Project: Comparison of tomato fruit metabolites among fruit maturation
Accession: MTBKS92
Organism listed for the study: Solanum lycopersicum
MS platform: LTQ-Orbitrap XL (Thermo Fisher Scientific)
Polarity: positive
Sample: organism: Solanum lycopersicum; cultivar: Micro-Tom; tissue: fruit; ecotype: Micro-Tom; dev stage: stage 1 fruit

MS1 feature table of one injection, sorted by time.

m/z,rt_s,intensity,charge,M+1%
167.013,835,7.3e4,-,-
249.060,835,4.1e4,-,-
231.050,835,3.7e4,-,-
546.254,837,7.1e4,1,30
235.185,837,5.4e4,-,-
387.128,841,1.7e5,1,19
207.065,841,1.0e5,-,-
272.270,841,7.8e4,-,-
132.004,841,4.5e4,-,-
287.149,843,3.3e4,-,-
339.107,843,3.2e4,-,-
390.249,844,4.8e4,-,-
474.176,844,3.7e4,-,-
492.186,846,1.3e5,1,22
353.166,848,4.9e4,2,34
235.175,850,4.4e4,-,-
376.046,850,3.4e4,-,-
235.184,852,5.7e4,-,-
351.203,852,4.5e4,-,-
333.191,856,1.3e5,1,18
350.217,856,8.3e4,1,20
700.281,856,5.9e4,-,-
107.086,856,4.2e4,-,-
179.107,856,3.6e4,-,-
540.229,856,3.3e4,-,-
135.117,857,1.9e5,1,11
153.127,857,1.6e5,1,12
144.066,857,5.1e4,-,-
387.201,857,4.6e4,-,-
378.249,857,4.5e4,-,-
297.170,857,3.4e4,-,-
159.029,857,3.3e4,-,-
212.092,859,1.9e5,1,12
143.034,859,1.6e5,-,-
166.086,859,1.4e5,-,-
237.087,859,1.1e5,-,-
248.113,859,9.3e4,-,-
385.092,859,8.2e4,-,-
315.180,859,8.1e4,-,-
615.241,859,7.9e4,1,34
